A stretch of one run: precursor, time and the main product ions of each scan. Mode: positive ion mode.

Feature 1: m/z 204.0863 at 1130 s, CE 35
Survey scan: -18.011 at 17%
Intense: 168.0467,59.9242,186.0155,144.9527,113.9148,125.9506,143.9783,156.0550
Moderate: 186.9750,137.9577,96.0474,84.9812,195.1244,162.9593,161.8929,158.0736,149.9524,83.0284,181.0416
Faint: 147.1351

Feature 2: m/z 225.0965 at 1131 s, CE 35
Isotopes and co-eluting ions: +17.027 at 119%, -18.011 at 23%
Intense: 206.9784,209.0348
Moderate: 184.0209,208.0478,104.9507,183.0405,189.1423,211.0503,197.0708,147.0455,181.0136,179.1114,165.1228,151.0505
Faint: 123.0914,169.0276,201.9118,99.9482,167.0585,162.8911

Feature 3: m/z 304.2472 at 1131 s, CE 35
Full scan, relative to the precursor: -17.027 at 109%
Intense: 286.2019,286.9941
Moderate: 262.8901,129.9733
Faint: 258.0156,285.0851,276.1841,199.1052

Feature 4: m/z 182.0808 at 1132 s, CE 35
Intense: 164.9781
Moderate: 135.9822

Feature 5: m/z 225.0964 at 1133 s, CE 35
Intense: 206.9596,209.0871,184.0176
Moderate: 207.9870,196.9665,189.0014,146.9672,203.9943,210.9961,181.0934,179.0181,165.0302,215.9046,162.9673,136.9694,80.9180,167.1793,153.1589,122.9626
Faint: 135.0115,182.9283,126.9205

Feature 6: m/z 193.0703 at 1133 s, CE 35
Intense: 176.9375
Moderate: 176.0656,166.0544,164.9898,147.9956,179.0366,163.1308
Faint: 146.8997,132.9224

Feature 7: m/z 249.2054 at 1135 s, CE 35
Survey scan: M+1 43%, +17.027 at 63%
Intense: 172.9300
Moderate: 114.8793,231.0348,174.9699,117.0101,100.8644,202.8439,203.8607,231.9848

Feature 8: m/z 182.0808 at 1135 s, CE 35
Intense: 164.9595
Moderate: 135.9624

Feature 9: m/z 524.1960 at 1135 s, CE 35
Intense: 182.0876
Moderate: 165.0447

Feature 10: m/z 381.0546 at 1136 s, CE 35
Intense: 362.9491,200.9784,219.0820,319.0372
Moderate: 344.9557,265.0129,335.0172,291.0426,129.9807,247.0486,321.0702,212.9536,362.2860
Faint: 337.1969,292.2676,304.9510

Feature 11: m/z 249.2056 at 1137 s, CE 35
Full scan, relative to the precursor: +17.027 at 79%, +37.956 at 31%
Intense: 172.9455,114.8553,230.9795
Moderate: 116.8944,204.1100,232.0449,174.8626

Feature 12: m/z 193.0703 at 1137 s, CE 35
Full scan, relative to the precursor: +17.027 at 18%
Intense: 176.9617
Moderate: 175.9646,166.0495,147.0200,179.0158,147.9319,163.0530,165.0340
Faint: 132.9903

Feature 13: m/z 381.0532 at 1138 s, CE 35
Intense: 362.9578,218.9774,201.0215
Moderate: 319.1238,335.2055,129.8542,336.9675,345.0963,339.2516,274.9296,302.8957,251.1470,351.2032,260.2468,277.1606
Faint: 227.2007,122.9655

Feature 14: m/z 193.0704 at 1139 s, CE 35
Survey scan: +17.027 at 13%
Intense: 156.8703,174.9088
Moderate: 164.9451,128.8987,163.0618,176.0956,163.9902,151.1663,138.9488,87.0311,134.9883,151.9800,147.8709
Faint: 137.0690,116.9565

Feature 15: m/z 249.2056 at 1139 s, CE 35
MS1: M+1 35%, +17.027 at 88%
Intense: 172.9974
Moderate: 114.9414,231.0091,116.9457,204.1446,174.9704,100.9825
Faint: 232.0964

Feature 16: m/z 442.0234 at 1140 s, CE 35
Intense: 312.9319,396.0662,424.0714,397.8707
Moderate: 387.7074,425.0457,422.8533,310.0123,433.0908,364.1056,316.0365,286.9147,218.0157,362.1026,292.2790,208.9464,400.2295,267.0047,182.2099,351.9211,367.1817,243.0674

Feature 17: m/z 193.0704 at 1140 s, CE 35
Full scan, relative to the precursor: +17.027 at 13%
Intense: 177.0561
Moderate: 176.0292,148.0076,165.9785,163.0692
Faint: 165.0180

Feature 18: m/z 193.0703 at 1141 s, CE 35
Intense: 146.9491,156.9584
Moderate: 174.9399,146.1250,164.8348,128.9625,162.9743

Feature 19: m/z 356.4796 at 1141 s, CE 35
Intense: 338.1591,339.2327,118.0441
Moderate: 314.9386,296.0486,313.9680,265.8114,242.2381,326.0878,284.0585,130.0798,218.0159,328.2914,333.0907,271.1666,176.0569,312.0878,286.7751
Faint: 250.9760

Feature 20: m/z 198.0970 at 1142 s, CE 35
Intense: 82.9559,180.0280,96.8576,106.9856,121.0920,68.9655,80.9209,94.9294,92.9892,128.1344,99.9840,111.0175
Moderate: 114.0667,66.8890,72.0221,163.0674,125.0929,86.0417,79.0192,109.0031,135.0653,156.9774

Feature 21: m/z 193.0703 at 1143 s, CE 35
Intense: 147.0112,156.9656,174.9334
Moderate: 146.1139,164.9598,128.8988,163.0527,176.0965

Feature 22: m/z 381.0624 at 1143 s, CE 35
Intense: 200.9705,219.0867,362.9988,319.1237,130.0077
Moderate: 320.8947,334.7818,362.2615,290.9491,264.7790,345.3732,306.9113,343.4100,311.2849,247.1837,351.0403,335.7648,296.2210,277.2600
Faint: 299.1589,217.2142,278.9912

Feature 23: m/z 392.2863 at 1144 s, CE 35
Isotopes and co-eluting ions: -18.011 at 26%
Intense: 148.9307,149.9631,167.0475
Moderate: 182.1534,278.8198,279.8603,362.0605,374.0665,301.8856,346.2197,263.1078,230.0648,304.1113,168.1792
Faint: 375.3388,348.9896

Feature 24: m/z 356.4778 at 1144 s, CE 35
Intense: 338.3887,314.9151
Moderate: 336.1104,174.0248,118.0722,292.9267,218.1441,268.2271,182.2081,141.0225,176.0472,293.9576,341.7077,227.1096,194.0817
Faint: 121.0717

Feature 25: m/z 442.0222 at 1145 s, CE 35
Intense: 315.1339,396.1982,312.8911,368.0467,425.0327,370.3752,367.3305,284.2124,400.2480,423.8524,202.1630,330.7788,354.1365
Moderate: 280.0942,386.6563,260.9070,405.9408,423.1145,297.8757,207.1862,275.0316

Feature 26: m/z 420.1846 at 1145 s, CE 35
Intense: 181.9787
Moderate: 164.9100,136.0587
Faint: 290.9970

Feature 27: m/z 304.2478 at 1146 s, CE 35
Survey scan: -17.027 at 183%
Intense: 286.2234
Moderate: 287.1393,257.9876,262.7413,214.1906,130.1094
Faint: 276.0846

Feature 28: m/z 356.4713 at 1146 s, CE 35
Intense: 315.0828,328.2256,182.8711
Moderate: 278.2483,275.2043,295.0750,194.1730,267.9854,325.7715,176.8725,332.7101,203.1615,296.3338,339.3736,236.8598,314.2141,297.0175,302.7155,227.0664,256.0240,248.7905,128.9307

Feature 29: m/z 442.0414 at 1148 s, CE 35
Intense: 424.0755,423.4418,280.1992,409.9445,395.8352,352.0927,260.1010,267.3256,203.2361,379.3933
Moderate: 350.0151,163.9173,309.9702,397.8820,165.0791,269.2731,382.7710,193.1376,275.1636

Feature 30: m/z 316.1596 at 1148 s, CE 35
Intense: 298.8113,298.0881,274.7901
Moderate: 154.1255,136.9785,281.0705,177.1686,187.0957,250.0921,296.9540,129.9440,220.0817,199.2150,269.7444,288.0373,123.1590,254.1237,302.1537
Faint: 252.9141,181.9013,213.8648,191.0937

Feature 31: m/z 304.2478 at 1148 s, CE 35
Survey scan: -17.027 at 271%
Intense: 286.1105,286.9448
Moderate: 258.0357,262.9739,244.9352
Faint: 129.9884

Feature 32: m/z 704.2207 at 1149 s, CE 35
Intense: 364.7637,219.0173
Moderate: 669.2598,521.0894,365.4058,286.8312,588.2010,322.3259,268.9625,686.4704,450.8160,574.8715,456.2169,510.0767,319.0430,328.8003,304.8906,347.2166,415.3070,632.8945,213.1936
Faint: 569.9315

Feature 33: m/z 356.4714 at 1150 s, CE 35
Intense: 338.2977,339.1245
Moderate: 314.9265,297.2238,311.3147,332.3449,129.9776,295.3502,309.9716,193.8435
Faint: 118.1213,346.7404,183.1067

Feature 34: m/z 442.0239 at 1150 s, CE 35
Intense: 424.0299,345.2168,182.0218,432.7061,298.1351
Moderate: 395.6825,406.2406,313.0595,367.8595,358.8882,425.0956,387.1530,233.2267,309.0660,413.3506,316.1797,369.9527

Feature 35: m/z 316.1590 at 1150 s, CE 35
Intense: 298.7668,275.2140,136.9818
Moderate: 297.6797,153.9582,271.0213,270.0439,172.0274,272.1880,134.0541,254.1226,281.0654,228.7867

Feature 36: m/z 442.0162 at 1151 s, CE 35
Intense: 423.8836,295.1980,437.2657,396.1122
Moderate: 165.1842,367.7747,381.7390,245.1913,286.0725,365.9859,270.8995,400.7456,359.1191,325.3604,313.1441,389.3675,380.3945,404.2412,161.0380

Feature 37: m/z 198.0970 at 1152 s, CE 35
Intense: 82.9747,96.9583,179.9847,120.9539,68.9626,95.0076,107.0851,92.9815,80.9641,100.0516
Moderate: 114.0780,111.0843,128.0880,162.9915,71.9490,125.0386,79.0080,85.9600,70.9456,66.9802,181.0414,170.0353

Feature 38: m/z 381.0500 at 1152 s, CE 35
Intense: 362.9597,218.9652,200.9882,319.1217,345.0436
Moderate: 290.8052,264.8951,351.3171,129.9998,252.2049,180.9006,316.3109,260.8641,293.9465
Faint: 334.1543,352.0411,263.1202

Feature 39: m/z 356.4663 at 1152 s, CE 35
Intense: 338.2944,315.0177
Moderate: 339.1806,282.0577,118.1284,310.3223,181.9786,226.8232,273.3427,249.1829,328.1115,336.0898,266.7750,296.3280,247.7801,271.2138,333.2949,275.0846,293.1361
Faint: 239.0836,313.2739,141.1231

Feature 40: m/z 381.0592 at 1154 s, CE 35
Intense: 362.9768,219.0449,201.0036,318.9453
Moderate: 291.1183,350.1270,337.1846,130.0811,292.9323,335.1304,320.9968,350.9714,366.1296,303.0591,344.9136
Faint: 206.8892

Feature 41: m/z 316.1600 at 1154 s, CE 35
Intense: 275.0701,297.8147,270.1758,153.9799,274.1838,256.0201,271.1045,272.2255
Moderate: 254.0426,252.8607,273.1873,288.2202,246.0190,281.0939,186.0921,211.0701,169.9188,301.2057,301.9658,211.9609,241.3024,174.1179

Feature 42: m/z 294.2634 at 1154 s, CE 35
Intense: 249.0399
Moderate: 275.9996

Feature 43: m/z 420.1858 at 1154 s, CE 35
Intense: 182.0687
Moderate: 164.9486,135.9888
Faint: 402.3103

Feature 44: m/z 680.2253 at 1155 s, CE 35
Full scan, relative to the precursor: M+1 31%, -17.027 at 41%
Intense: 470.8207,472.7403,661.9920,281.1538,298.7664,478.9686,364.4064,322.8308,503.8861,376.8150,487.6948,365.2039,498.1512
Moderate: 489.0496,662.6683,340.7147,496.7711,663.3456

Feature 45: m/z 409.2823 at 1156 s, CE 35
Intense: 391.0859,378.8805
Moderate: 348.7786,246.9838,279.8380,372.7157,310.8855,364.1921,393.2872,300.9457,389.2880,363.2500,329.0467,189.0790,250.9379,289.0896,347.1125,164.9241
Faint: 305.0624,245.2453,210.2265

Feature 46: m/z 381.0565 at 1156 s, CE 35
Intense: 362.9107,218.9734,319.1360,200.9336,290.9892
Moderate: 344.9572,129.8290,351.1082,361.1512,265.0245,335.1470,206.8666,305.0328,321.3080,370.9187
Faint: 246.9415,183.0049,236.9713

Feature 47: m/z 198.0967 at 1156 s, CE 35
Intense: 82.9571,179.9862,97.0188,107.0239,69.0203,80.9661,121.0484,94.9324,114.0241,92.8989,99.9782,111.0309
Moderate: 125.0944,78.9392,163.0994,71.9533,156.0736,181.1264,85.9743,128.0088,66.9491,135.0852

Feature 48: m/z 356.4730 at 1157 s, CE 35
Intense: 338.1775,314.8588
Moderate: 328.1357,118.0782,311.2491,227.1127,294.8833,252.0512,264.3239,338.8942,281.9584,297.0312,268.0677,293.0321,336.1038,236.9978,300.1124,182.1474
Faint: 218.9581,332.9150

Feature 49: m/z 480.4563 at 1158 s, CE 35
Intense: 182.0204
Moderate: 164.9756
Faint: 146.9037

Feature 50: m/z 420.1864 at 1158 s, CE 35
Intense: 182.0445
Moderate: 164.9263,136.0262

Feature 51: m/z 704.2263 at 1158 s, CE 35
Intense: 364.8936,451.0539,219.1426,286.9374,521.1683
Moderate: 515.4140,457.1862,375.1408,668.7790,346.9513,415.0444,646.5131,650.6721,431.2394,632.8369,450.1551,322.0719,200.8407,614.3509,329.2546,241.1870,539.0352

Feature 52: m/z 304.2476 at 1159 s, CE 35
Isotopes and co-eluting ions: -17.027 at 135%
Intense: 286.0945,286.9228
Moderate: 262.9858,281.0272,216.1116,258.8130

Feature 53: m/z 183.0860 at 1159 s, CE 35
Intense: 164.9311,146.9423
Moderate: 165.9722,141.9647,128.9275,137.0643

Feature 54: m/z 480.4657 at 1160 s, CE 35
Intense: 182.0975
Moderate: 165.0062
Faint: 146.9662

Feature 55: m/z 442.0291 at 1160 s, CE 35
Intense: 424.1952,182.0426,344.0226
Moderate: 423.3590,425.0927,405.1638,382.0522,395.8208,348.8769,275.1306,406.0511,394.1308

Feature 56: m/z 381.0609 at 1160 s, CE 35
Intense: 363.0794,200.9991,319.0524,218.9429,344.9114
Moderate: 291.0094,252.2285,320.9545,130.0808

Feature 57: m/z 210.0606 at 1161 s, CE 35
Intense: 193.0324

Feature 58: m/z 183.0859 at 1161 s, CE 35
Intense: 164.9821,147.0072,165.9662
Moderate: 141.8946,128.9988,137.0103

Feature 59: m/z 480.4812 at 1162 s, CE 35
Intense: 182.0315
Moderate: 164.9314
Faint: 147.0075

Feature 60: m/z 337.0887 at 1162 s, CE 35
Intense: 319.0431,175.1130
Moderate: 271.7106,277.1856,291.1592,328.2114,309.2343,320.2798,246.9190,124.0507,249.1936,225.0466,318.3722,203.0819,169.9897,294.0308,301.2416,222.9950,144.9706
Faint: 131.1310,305.1767

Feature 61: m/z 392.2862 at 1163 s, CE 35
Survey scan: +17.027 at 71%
Intense: 148.9901,150.0031
Moderate: 279.0350,279.8179,181.9855,374.0426,230.0391,332.9854,167.0420,167.9053,361.9040,260.8229,263.0447
Faint: 285.9633,356.0924

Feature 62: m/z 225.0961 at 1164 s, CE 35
Intense: 207.0752,208.9539
Moderate: 183.9451,208.0937,179.0903,189.0145,104.9222,146.9627,182.9763,201.9244,132.9886,211.0566,197.1747,165.0068
Faint: 118.9576,137.0196,180.8719,163.1833,167.0396

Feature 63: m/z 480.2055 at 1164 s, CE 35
Intense: 182.0665
Moderate: 165.0445

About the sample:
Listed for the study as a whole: Petroselinum crispum, blank sample
Instrument: LTQ-FT (Thermo Fisher Scientific)
Sample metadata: tissue: shoot; treatment: greenhouse grown, 34S labeled; cultivar: Paramount
Data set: LC-MS analysis of parsley
